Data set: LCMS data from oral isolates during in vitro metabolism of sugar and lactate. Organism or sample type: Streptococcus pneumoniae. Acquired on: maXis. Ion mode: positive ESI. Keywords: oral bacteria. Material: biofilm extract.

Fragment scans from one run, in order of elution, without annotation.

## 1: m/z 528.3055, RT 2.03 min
110.0687: 10, 116.0682: 12
127.0868: 7, 131.0424: 7
141.0951: 7, 143.0815: 11
155.0797: 7, 168.0621: 7
171.1125: 10, 173.0892: 17
181.0964: 13, 183.1493: 39
189.0840: 11, 199.1204: 8
211.1452: 12, 217.1176: 47
218.1238: 8, 271.0521: 8
271.1570: 7, 286.1336: 32
299.1772: 7, 300.1617: 9
308.1137: 7, 312.1928: 29
313.0802: 7, 318.1624: 30
353.1444: 7, 363.1817: 7
382.2098: 7, 399.2328: 12
413.2258: 10, 431.6720: 7
439.6850: 7, 440.1734: 9
525.3406: 8, 528.3013: 100

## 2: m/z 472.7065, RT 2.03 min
129.0656: 16, 129.0983: 21
130.0647: 22, 185.0602: 19
197.1287: 19, 211.0581: 18
211.1449: 24, 226.1209: 19
226.1492: 16, 231.0688: 24
242.1160: 19, 247.1087: 55
252.0622: 16, 261.1237: 30
267.0988: 18, 268.1286: 17
294.1793: 16, 327.1190: 31
341.1421: 16, 342.1242: 19
355.1584: 28, 356.1803: 16
363.0869: 16, 387.8370: 17
392.2430: 16, 393.1264: 21
399.6544: 17, 400.6762: 58
412.1793: 17, 421.1849: 25
429.2234: 16, 444.1802: 27
455.2185: 18, 461.7469: 17
470.2579: 33, 472.7029: 100

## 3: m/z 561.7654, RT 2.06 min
129.0986: 11, 171.0748: 15
197.0896: 12, 217.1207: 10
222.0782: 10, 225.0688: 11
249.0711: 15, 260.1192: 29
261.1242: 17, 285.0841: 10
285.1428: 14, 290.1416: 12
309.1523: 10, 310.6623: 12
318.1273: 34, 318.1609: 17
327.1551: 24, 329.1570: 23
348.1299: 13, 358.1738: 14
360.6867: 10, 375.2077: 11
387.1672: 12, 388.2095: 12
392.2204: 11, 402.0949: 10
434.1509: 11, 451.1219: 11
472.6987: 28, 473.2116: 17
474.2104: 20, 475.2441: 12
499.2240: 14, 559.2672: 26
559.2978: 25, 561.7607: 100

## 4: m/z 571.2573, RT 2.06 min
127.0850: 21, 143.0779: 16
144.0775: 18, 147.1128: 13
152.0587: 12, 155.0824: 13
156.0736: 12, 171.0784: 20
171.1121: 23, 173.0942: 30
174.0853: 15, 185.1043: 15
228.1017: 19, 247.1114: 25
248.1135: 17, 268.1260: 15
281.1611: 13, 286.1394: 50
304.1307: 17, 308.1383: 14
342.1816: 13, 352.1393: 13
356.1841: 13, 392.2234: 20
399.1860: 31, 400.1796: 28
401.1457: 18, 476.1773: 13
479.1813: 14, 480.6723: 13
481.6931: 14, 543.1956: 13
568.2736: 12, 568.3109: 15
569.2913: 66, 571.2545: 100

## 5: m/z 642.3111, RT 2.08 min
127.0857: 11, 155.0826: 10
169.1326: 13, 171.0396: 11
185.0962: 10, 186.0831: 11
187.0644: 10, 217.1201: 26
227.0960: 23, 227.1727: 10
270.1078: 11, 275.1501: 11
284.1377: 13, 304.1234: 10
323.1788: 14, 326.0976: 11
327.1276: 12, 341.1812: 16
359.1274: 10, 370.1785: 10
400.1657: 10, 413.0714: 11
457.1995: 14, 469.6794: 13
471.2059: 12, 477.0186: 10
480.6891: 11, 489.6895: 11
491.6777: 10, 499.0971: 10
509.2430: 12, 527.2927: 15
549.1836: 12, 552.2801: 13
573.2255: 16, 642.3053: 100

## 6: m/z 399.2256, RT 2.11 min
127.0876: 14, 128.0898: 11
132.0657: 17, 143.0807: 13
145.0946: 9, 155.0773: 13
170.0624: 9, 171.0740: 16
173.0903: 18, 185.0827: 13
205.0615: 9, 213.1184: 16
229.1515: 20, 238.1026: 9
245.0950: 9, 249.0654: 9
259.1015: 10, 276.1347: 9
286.1399: 14, 287.1357: 10
287.9456: 9, 298.0973: 10
325.1484: 12, 330.8297: 9
337.1248: 12, 349.1318: 9
363.1961: 14, 364.1362: 10
373.1328: 10, 376.8092: 9
382.2021: 9, 392.8897: 9
397.6684: 10, 399.2209: 100

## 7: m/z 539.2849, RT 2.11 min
110.0684: 14, 116.0707: 24
127.0887: 13, 155.0813: 12
171.0755: 22, 173.0939: 29
186.0899: 16, 211.9931: 13
216.0136: 12, 240.1337: 18
244.1309: 53, 244.1565: 22
250.9355: 14, 279.0959: 12
286.1421: 31, 299.1803: 15
341.2047: 14, 359.1273: 16
383.1917: 46, 384.2007: 18
413.6662: 15, 438.4966: 17
439.1511: 13, 440.2053: 17
443.7716: 14, 446.1477: 13
475.1715: 13, 480.6723: 13
488.1888: 14, 494.6742: 13
507.1187: 16, 507.1814: 13
508.1679: 15, 523.2172: 14
534.2732: 13, 539.2809: 100

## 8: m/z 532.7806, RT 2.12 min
127.0852: 24, 155.0812: 19
171.0776: 11, 233.1467: 7
242.1105: 12, 255.1420: 8
282.1382: 10, 284.1188: 8
300.1868: 7, 337.0378: 7
369.1838: 9, 373.1944: 7
388.1803: 8, 396.1789: 9
397.2372: 8, 402.2159: 7
404.2609: 9, 413.1323: 8
413.1889: 8, 416.6631: 8
438.6593: 7, 442.5275: 10
447.6583: 8, 451.2134: 12
455.7398: 9, 484.1563: 7
495.2660: 7, 496.2590: 10
504.2770: 7, 516.3027: 8
517.2374: 8, 525.2679: 9
529.7932: 7, 531.2083: 11
531.2650: 12, 532.7733: 100

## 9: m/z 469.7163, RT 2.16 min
127.0884: 49, 129.0680: 44
129.1025: 47, 141.0621: 40
143.0880: 42, 147.0752: 60
155.0778: 46, 171.0736: 58
173.0916: 32, 183.1518: 42
187.0715: 28, 226.1146: 31
242.1117: 80, 268.1266: 38
284.1267: 29, 301.1483: 31
355.1547: 45, 357.1645: 32
372.1834: 40, 376.6816: 42
385.6647: 49, 400.6785: 100
401.1819: 29, 407.6855: 28
410.2099: 36, 412.1734: 35
413.1887: 28, 424.2054: 37
435.1945: 45, 438.1982: 51
462.2036: 40, 467.1792: 43
467.2158: 39

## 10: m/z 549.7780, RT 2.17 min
102.0551: 13, 129.1052: 13
141.0675: 26, 143.0790: 18
159.0763: 32, 171.0733: 37
183.0748: 13, 187.0714: 57
201.0900: 11, 213.0920: 12
226.1511: 12, 240.0963: 12
244.1661: 37, 258.1071: 19
272.1554: 12, 286.1393: 12
301.1903: 18, 339.1273: 17
349.1946: 13, 374.1658: 16
383.1833: 12, 398.2057: 12
402.1617: 36, 409.1817: 12
414.2342: 58, 416.2318: 22
446.2242: 23, 456.7393: 14
486.7329: 74, 487.2333: 31
487.7369: 13, 499.2441: 22
540.7699: 19, 541.2608: 15
547.1943: 13, 549.7729: 100

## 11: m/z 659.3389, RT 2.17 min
132.0747: 8, 143.0795: 6
143.1178: 6, 155.1146: 7
157.0977: 8, 171.0748: 15
171.1106: 6, 226.0801: 8
240.1331: 6, 241.0856: 6
242.1085: 5, 243.1048: 8
246.1083: 9, 247.1085: 6
258.1067: 8, 259.0934: 8
270.1815: 5, 276.1191: 6
296.0858: 6, 299.1371: 6
300.1420: 8, 314.0973: 11
338.0947: 5, 339.2095: 6
356.1089: 9, 373.1314: 7
385.2236: 9, 390.1614: 5
399.1738: 6, 412.2180: 13
445.2237: 5, 512.2750: 9
561.7495: 5, 641.3191: 5
657.3152: 12, 659.3324: 100

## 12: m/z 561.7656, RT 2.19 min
110.0738: 5, 129.1027: 9
147.0815: 5, 155.0782: 10
242.1116: 8, 244.1696: 5
260.1198: 12, 299.1464: 10
301.1577: 6, 301.1876: 6
324.1635: 5, 329.1580: 11
337.1823: 5, 357.1738: 19
358.1476: 5, 374.6992: 5
384.1763: 5, 397.0967: 6
398.2028: 7, 413.2275: 5
414.1887: 5, 429.6774: 8
444.8625: 5, 452.7212: 5
462.2219: 6, 464.1823: 5
487.7274: 5, 499.2238: 7
516.2258: 5, 519.2644: 5
552.7622: 5, 558.2830: 5
559.3087: 5, 559.7419: 7
560.2242: 7, 561.7623: 100

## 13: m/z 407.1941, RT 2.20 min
96.0815: 10, 116.9622: 8
120.0785: 16, 147.0733: 8
147.1177: 11, 155.0836: 10
171.0771: 16, 185.0882: 10
188.1248: 8, 202.0829: 9
211.1450: 9, 213.1209: 36
233.1253: 12, 239.1018: 8
260.1222: 48, 261.0867: 8
261.1217: 22, 264.1279: 8
268.1245: 9, 297.1094: 14
299.1636: 9, 302.0966: 9
308.1803: 9, 312.1162: 10
326.1804: 12, 327.7890: 9
330.1425: 9, 336.6518: 22
342.1097: 9, 360.6830: 9
361.7080: 10, 386.2085: 8
407.1905: 100

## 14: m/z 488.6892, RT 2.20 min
127.0523: 14, 143.1141: 22
155.0828: 13, 171.1074: 13
175.1189: 14, 187.1105: 16
189.1115: 14, 203.0659: 17
211.1045: 15, 239.1049: 13
242.1448: 18, 243.1036: 12
266.0948: 12, 268.1230: 19
270.1434: 15, 287.1281: 22
290.1333: 14, 315.1685: 15
318.1610: 13, 333.1325: 14
342.1024: 12, 360.1314: 25
404.1449: 16, 405.2098: 16
406.2039: 13, 411.1969: 13
442.2178: 13, 443.1893: 16
479.2250: 13, 484.8791: 15
486.2390: 24, 486.6837: 16
488.6887: 100

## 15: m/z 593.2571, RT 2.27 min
143.0808: 13, 171.0758: 18
177.1021: 14, 187.0745: 11
196.0740: 10, 200.0970: 12
217.1181: 10, 226.1212: 13
237.1174: 13, 242.1122: 14
243.1166: 10, 308.0839: 12
308.1567: 13, 326.0906: 11
335.1283: 19, 377.6908: 10
379.1560: 13, 388.1809: 28
389.1828: 11, 390.1750: 10
414.2334: 10, 425.1583: 10
440.2092: 11, 443.2313: 10
446.2039: 10, 468.2015: 10
505.2206: 11, 505.7502: 10
508.7231: 17, 510.7627: 15
522.2108: 24, 523.2152: 23
581.2217: 13, 590.2958: 12
591.2952: 18, 593.2522: 100

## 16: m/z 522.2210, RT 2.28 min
110.0745: 5, 120.0800: 8
143.0811: 12, 155.0824: 5
171.0754: 15, 175.1067: 7
177.1008: 6, 189.0876: 6
194.0945: 7, 205.0813: 11
239.0939: 5, 242.1066: 6
244.1644: 10, 265.1122: 6
275.0677: 5, 300.1176: 6
309.0930: 5, 312.1631: 7
318.1280: 100, 319.1321: 14
331.1322: 6, 341.2170: 14
344.1595: 6, 348.1505: 16
365.6552: 5, 382.7008: 5
396.7139: 7, 401.1858: 5
438.6934: 7, 468.2554: 5
482.7256: 5, 497.2603: 6
515.9321: 6, 519.2872: 6
519.7635: 9, 522.2186: 13

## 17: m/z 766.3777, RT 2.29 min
143.0808: 6, 156.0819: 6
168.0906: 5, 171.0773: 9
173.0895: 12, 199.1053: 8
229.1554: 10, 242.1195: 5
256.1244: 6, 268.1293: 8
286.1436: 5, 325.1443: 5
368.1949: 6, 370.2093: 5
371.1895: 11, 396.1772: 6
410.2015: 5, 422.2400: 6
426.1966: 6, 440.2534: 15
441.2472: 12, 448.2175: 5
456.2111: 10, 523.2490: 6
541.2634: 10, 547.2501: 6
551.7473: 5, 580.2864: 7
593.2702: 7, 612.2751: 6
627.3214: 7, 638.3121: 26
639.3084: 16, 640.3165: 6
695.3317: 6, 766.3674: 100

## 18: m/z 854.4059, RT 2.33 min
155.0790: 4, 171.0760: 4
172.1080: 7, 187.0727: 6
190.0833: 7, 212.1015: 5
226.1186: 7, 243.1470: 5
269.1277: 4, 270.1081: 4
287.1342: 21, 288.1348: 4
325.1867: 4, 326.1400: 4
327.1287: 7, 337.1829: 4
341.1485: 4, 344.1561: 12
398.1660: 4, 412.1808: 6
437.2157: 4, 465.2427: 4
494.2328: 7, 495.2350: 6
511.2457: 7, 512.2443: 19
513.2394: 6, 523.2527: 4
540.2724: 6, 541.2759: 5
552.2401: 7, 568.2717: 4
569.2635: 13, 837.3738: 4
851.3989: 4, 854.3996: 100

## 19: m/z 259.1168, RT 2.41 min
91.0517: 7, 109.0656: 8
115.0866: 7, 130.0466: 11
132.0103: 7, 138.0177: 5
151.0469: 7, 151.9999: 6
153.0249: 7, 171.0337: 6
173.0105: 7, 185.1636: 7
189.0131: 6, 200.9783: 6
206.9727: 6, 212.0715: 6
221.1007: 6, 221.1242: 6
223.1096: 6, 225.0988: 7
226.0553: 6, 226.1152: 6
235.0494: 6, 236.0711: 7
246.1073: 8, 259.1147: 100

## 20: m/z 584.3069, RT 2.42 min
110.0718: 5, 127.0836: 5
141.1016: 6, 142.1041: 7
143.0811: 6, 144.0814: 7
147.0777: 6, 155.0797: 34
169.0973: 12, 171.0755: 39
185.0909: 6, 189.0837: 6
199.0713: 8, 226.1166: 12
244.1290: 27, 266.1227: 6
268.1298: 14, 301.1502: 16
311.1723: 5, 339.1658: 10
341.1461: 5, 363.2083: 6
377.1555: 5, 396.1746: 8
400.6866: 8, 414.1957: 100
415.2016: 34, 416.1793: 7
464.7067: 13, 465.2104: 8
492.7300: 12, 497.2271: 5
566.2347: 6, 581.2418: 5
581.8038: 8, 584.2995: 40

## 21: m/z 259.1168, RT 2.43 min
96.0425: 8, 97.0299: 8
103.0547: 7, 108.0640: 9
115.0524: 7, 116.0686: 14
120.0859: 11, 123.0665: 7
130.0506: 10, 137.0701: 11
143.0427: 9, 147.0429: 7
158.0907: 8, 165.1083: 9
170.0625: 9, 170.9981: 9
177.0997: 8, 185.1071: 7
186.0588: 9, 188.1003: 11
195.1444: 8, 205.0588: 8
205.0816: 7, 210.0331: 7
215.1401: 10, 235.0448: 10
241.1589: 10, 247.0980: 7
247.7679: 9, 252.0592: 10
257.2629: 9, 259.1146: 100

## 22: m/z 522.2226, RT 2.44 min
120.0807: 7, 129.1025: 3
143.0811: 10, 155.0794: 5
167.1321: 3, 170.0428: 3
171.0760: 12, 177.1024: 7
187.1055: 4, 205.0811: 17
223.0760: 2, 285.1541: 2
300.1260: 3, 318.1290: 100
319.1320: 20, 350.1740: 2
357.1743: 2, 375.1666: 3
398.7062: 2, 400.1501: 2
403.6650: 4, 411.2233: 3
437.2013: 3, 437.6958: 4
446.1732: 3, 447.1911: 2
455.7498: 2, 476.7407: 2
478.1931: 4, 486.1246: 2
508.2759: 3, 509.7487: 3
516.5562: 2, 520.1944: 2
520.2501: 4, 522.2205: 15

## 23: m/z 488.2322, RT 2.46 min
129.1031: 7, 141.0668: 8
143.0812: 8, 155.0799: 8
157.1088: 9, 171.0764: 16
184.1132: 7, 187.1049: 10
214.1199: 8, 224.1413: 9
242.1117: 8, 244.1285: 18
270.1469: 7, 272.1216: 7
299.1285: 8, 313.1789: 7
329.1930: 9, 357.1849: 9
370.1786: 9, 371.1481: 9
375.1424: 6, 424.1998: 100
424.6987: 55, 425.2046: 21
437.5264: 7, 439.2056: 7
450.1991: 10, 464.2188: 7
466.1981: 7, 469.2167: 7
469.2468: 9, 479.8265: 7
485.7053: 14, 486.2062: 9
486.2509: 8, 488.2291: 30

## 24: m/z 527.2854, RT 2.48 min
116.0708: 3, 127.0868: 4
143.0804: 8, 143.1165: 6
155.0811: 15, 171.0747: 12
187.0761: 2, 187.1072: 31
188.1094: 10, 203.1030: 4
226.1183: 3, 227.1033: 3
244.1303: 10, 247.1124: 4
268.1303: 3, 284.1649: 2
302.1356: 3, 302.1716: 3
303.1383: 2, 318.1315: 3
322.1319: 2, 357.1763: 100
358.1798: 20, 359.1818: 5
363.1979: 7, 363.7010: 2
401.1848: 8, 414.1987: 4
415.1936: 3, 472.2346: 4
515.1910: 2, 524.2140: 2
525.2363: 2, 525.2919: 3
525.7649: 3, 527.2799: 21

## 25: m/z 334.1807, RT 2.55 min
136.0934: 50, 143.1167: 55
149.1283: 53, 171.0771: 96
188.0568: 48, 189.0848: 100
197.0676: 55, 199.0730: 59
204.1196: 48, 211.0730: 52
212.0775: 63, 213.0814: 59
219.0844: 56, 221.0980: 61
223.1029: 84, 251.0829: 50
254.0381: 47, 280.0965: 77
281.1115: 49, 294.0945: 48
295.1262: 50, 297.1125: 63
304.1899: 48, 305.7991: 59
312.1167: 52, 314.0958: 55
314.1271: 56, 315.0963: 56
322.1676: 51, 326.1736: 49
332.1130: 50

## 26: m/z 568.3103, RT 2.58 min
102.0592: 21, 110.0703: 19
127.0885: 26, 155.0809: 24
159.0758: 18, 172.1204: 13
209.0912: 13, 213.0843: 18
215.1378: 52, 226.1171: 16
244.1299: 17, 252.1385: 17
254.1460: 17, 255.1364: 17
257.1243: 15, 269.1609: 15
272.1523: 17, 303.0836: 13
330.1718: 13, 334.6837: 21
341.2171: 13, 394.1755: 15
416.2168: 14, 440.2397: 16
456.2112: 15, 476.2285: 14
478.2050: 14, 522.2261: 18
564.7721: 19, 565.2838: 17
565.7342: 16, 565.7885: 14
566.2422: 34, 566.7372: 16
566.7744: 13, 568.3091: 100

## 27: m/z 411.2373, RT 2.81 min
127.0861: 32, 132.0657: 33
148.0620: 13, 155.0812: 19
183.1484: 26, 185.1309: 10
187.1078: 100, 188.1118: 11
197.1020: 36, 198.1071: 14
213.1203: 14, 214.1289: 56
217.1181: 12, 244.1287: 68
244.1631: 13, 248.0877: 11
254.1206: 13, 285.1902: 12
299.1755: 20, 317.1458: 10
318.1290: 22, 318.1842: 13
323.1685: 10, 351.1782: 11
366.7120: 30, 368.2035: 21
373.0872: 10, 377.1340: 14
386.2128: 11, 395.1596: 10
396.2184: 11, 397.1570: 10
397.2019: 17, 402.2312: 13
409.1783: 19, 411.2353: 83

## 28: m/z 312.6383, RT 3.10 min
120.0775: 77, 129.0659: 27
129.1008: 100, 139.0864: 43
142.0734: 29, 147.0735: 32
149.0603: 31, 160.0321: 37
177.0602: 27, 183.1441: 31
186.0889: 26, 186.1284: 45
189.0766: 29, 194.0837: 33
197.1277: 27, 203.0884: 27
203.1484: 29, 227.1041: 44
233.0843: 29, 243.1703: 32
245.0866: 28, 245.1282: 32
249.0825: 26, 257.1244: 41
265.1483: 26, 284.1257: 58
286.1540: 28, 291.1289: 72

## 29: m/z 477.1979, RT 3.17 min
102.0553: 5, 116.0702: 16
120.0830: 6, 129.1016: 7
136.0750: 24, 143.1165: 5
157.0958: 7, 164.0726: 7
169.1326: 10, 171.1126: 4
183.1475: 6, 187.0704: 4
189.0900: 6, 197.1285: 22
215.1380: 6, 226.1175: 5
231.0739: 6, 233.1287: 12
249.0857: 9, 261.1227: 11
270.1776: 6, 279.1333: 25
341.2153: 4, 360.1895: 19
361.1945: 5, 370.2032: 5
376.1898: 15, 378.1284: 14
379.1271: 6, 423.1890: 5
428.2514: 10, 456.2461: 7
457.2629: 4, 469.2493: 5
475.2541: 100, 477.1951: 58

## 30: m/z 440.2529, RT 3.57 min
147.0753: 25, 169.1308: 28
171.0798: 19, 186.1212: 75
197.1254: 28, 205.1076: 17
208.1061: 18, 214.1292: 20
215.1363: 26, 223.1536: 18
235.0879: 18, 236.1020: 27
240.1250: 18, 244.1297: 100
245.1272: 24, 246.1217: 20
262.1559: 17, 268.1673: 18
278.1079: 18, 284.1281: 22
306.1067: 17, 310.2135: 17
324.1170: 49, 329.1133: 20
333.1610: 27, 334.1710: 25
341.1319: 18, 345.6713: 18
346.1690: 19, 378.2370: 21
399.1918: 27, 401.1944: 17
405.1986: 21, 413.1640: 19
423.1975: 23, 440.2499: 64

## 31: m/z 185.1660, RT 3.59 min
103.0522: 25, 113.9664: 10
115.0524: 13, 116.0473: 11
118.9640: 11, 120.0451: 14
121.0745: 12, 125.9892: 11
129.0501: 41, 130.0672: 12
137.0268: 14, 137.0493: 13
137.0912: 12, 138.0506: 12
141.9572: 12, 142.0384: 31
145.9255: 12, 146.0601: 16
149.0773: 14, 150.9713: 12
151.0446: 34, 152.0712: 15
154.0804: 10, 156.0332: 11
159.0156: 12, 160.0505: 100
160.0865: 12, 161.0120: 12
161.0524: 21, 165.9766: 14
167.0706: 10, 169.0565: 25
170.1016: 12, 175.0348: 12
178.0652: 13, 183.0906: 11

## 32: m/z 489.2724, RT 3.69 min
116.0683: 36, 132.0632: 12
141.1002: 13, 141.1239: 12
147.0777: 15, 169.1322: 16
201.1198: 17, 217.1292: 13
229.1165: 19, 229.1550: 34
233.1324: 21, 244.1263: 15
263.1345: 43, 279.1360: 22
284.6900: 12, 286.1272: 14
321.1185: 12, 328.6515: 11
345.1926: 19, 358.1589: 14
369.2228: 13, 373.1869: 13
375.2041: 12, 386.2054: 12
389.2307: 15, 405.8772: 15
425.5054: 12, 438.7853: 12
442.2546: 12, 466.6964: 16
471.7282: 11, 481.1973: 21
486.5908: 14, 487.1617: 12
487.2388: 18, 489.2711: 100

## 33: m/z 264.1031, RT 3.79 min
112.1110: 31, 120.0777: 40
127.0841: 30, 128.0439: 27
129.0502: 34, 137.0680: 30
138.0506: 33, 151.0434: 30
154.0633: 26, 156.0804: 26
160.0058: 27, 160.0482: 57
160.0687: 29, 163.0480: 29
169.0542: 38, 177.0652: 26
188.1493: 35, 190.1226: 30
199.0575: 71, 201.1323: 43
203.0146: 26, 207.1027: 30
217.0500: 31, 218.1862: 40
222.0345: 29, 228.0009: 31
228.0730: 42, 235.0825: 30
243.1061: 34, 245.1270: 100
246.1002: 29, 260.1061: 29
262.0773: 26

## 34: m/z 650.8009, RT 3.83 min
171.0769: 36, 185.0911: 21
189.0865: 26, 200.1350: 24
203.1006: 47, 213.0992: 20
219.0805: 24, 244.1243: 59
260.1218: 46, 263.1360: 25
267.1079: 20, 290.1137: 18
331.1584: 20, 353.2146: 19
383.2229: 20, 391.1924: 19
395.2246: 20, 396.1813: 18
427.2556: 100, 485.2126: 18
485.7112: 27, 508.2188: 42
527.2424: 19, 558.2618: 25
601.2595: 29, 606.2766: 20
640.0599: 18, 647.3054: 36
647.7750: 20, 647.9511: 23
648.3135: 30, 648.8081: 31
648.9401: 20, 649.2701: 42
650.7935: 88

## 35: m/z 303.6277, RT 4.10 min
122.9871: 30, 132.0836: 28
138.0576: 36, 140.0020: 100
141.0693: 31, 143.0571: 29
144.0610: 35, 153.0249: 32
158.0131: 67, 159.0331: 36
166.0141: 28, 176.0232: 28
178.0616: 51, 200.0232: 33
207.0415: 29, 218.0751: 33
224.0280: 53, 236.0376: 28
236.0957: 30, 241.0455: 72
247.0376: 54, 249.1075: 33
251.0714: 30, 265.0540: 32
269.0464: 31, 274.0852: 33
279.0233: 35, 283.1371: 31
287.0503: 42, 288.0575: 31
289.1029: 45, 291.1598: 33
292.7990: 28

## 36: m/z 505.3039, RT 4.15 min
110.0726: 10, 116.0773: 6
136.0744: 11, 144.0659: 6
148.0875: 6, 199.1135: 8
204.1339: 6, 207.1075: 6
220.1048: 6, 229.1543: 100
230.1548: 22, 231.1680: 6
244.1307: 9, 279.1580: 8
302.1706: 7, 321.7142: 6
323.1114: 6, 348.2146: 8
392.2044: 7, 413.1989: 6
415.7015: 7, 424.6763: 8
425.2194: 6, 440.1910: 6
453.7245: 7, 454.6634: 7
454.9223: 7, 461.2239: 6
462.2327: 6, 494.7371: 7
496.2433: 10, 502.2639: 8
502.7590: 8, 503.2120: 6
503.2502: 6, 503.7435: 8

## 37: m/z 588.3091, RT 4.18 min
114.0918: 8, 120.0778: 13
129.0682: 7, 183.1145: 9
183.1480: 9, 187.1064: 20
189.0927: 9, 189.1213: 8
199.1083: 11, 200.1089: 15
217.1341: 14, 226.1198: 9
227.1012: 13, 229.1201: 8
229.1535: 9, 237.1289: 7
244.1281: 12, 245.1199: 7
297.1777: 7, 320.1205: 7
333.1075: 7, 344.1809: 33
345.1839: 7, 394.1645: 7
394.2368: 8, 411.2097: 7
471.2273: 7, 477.2052: 7
478.2155: 7, 480.2310: 9
483.2598: 7, 525.2637: 10
532.2300: 7, 585.8857: 7
586.2823: 7, 588.3004: 100

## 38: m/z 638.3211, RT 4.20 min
127.0898: 16, 171.0761: 14
211.1437: 14, 215.1383: 100
226.1163: 16, 268.1328: 14
270.1437: 19, 272.1628: 34
284.1598: 15, 290.1490: 15
309.1562: 13, 318.1412: 22
341.1783: 14, 342.1806: 14
359.1934: 64, 376.1920: 15
395.1944: 27, 415.1970: 19
438.6961: 17, 441.7288: 13
476.1808: 15, 494.2874: 17
496.2427: 19, 543.2581: 29
544.9393: 14, 565.2947: 22
576.2465: 17, 577.2487: 19
595.6144: 16, 629.8275: 13
631.9684: 19, 632.3159: 24
632.6437: 16, 635.3578: 14
636.2418: 13, 638.3154: 55

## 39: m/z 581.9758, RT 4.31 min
116.0754: 24, 127.0844: 25
155.0799: 28, 171.0800: 23
185.1089: 23, 187.1059: 100
188.1127: 25, 213.0901: 25
215.1348: 29, 226.1174: 30
227.1037: 28, 230.1119: 29
243.1442: 26, 244.1301: 90
247.1279: 21, 256.1646: 23
293.1416: 21, 301.1835: 22
314.1768: 24, 355.1802: 24
385.1446: 21, 394.1717: 25
433.2398: 57, 455.2633: 26
466.2577: 21, 500.9358: 29
507.2559: 41, 525.2563: 30
568.7839: 26, 569.2792: 36
579.2875: 46, 579.7986: 28
579.8290: 29, 580.2523: 26
580.3016: 45, 581.9739: 45

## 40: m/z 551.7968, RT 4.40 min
155.1156: 15, 183.1118: 8
200.1396: 22, 201.1245: 21
202.1239: 11, 213.0856: 8
215.1394: 13, 216.1435: 9
222.1222: 6, 228.1357: 18
229.1174: 11, 229.1545: 31
231.1105: 6, 237.1184: 7
245.1127: 8, 250.1143: 7
263.1384: 8, 325.1938: 6
326.2077: 70, 327.2120: 10
430.7205: 7, 437.7346: 100
438.2353: 43, 438.7395: 9
451.2707: 7, 470.1722: 6
496.2433: 6, 540.7915: 5
549.2702: 6, 550.2553: 8
551.7906: 36
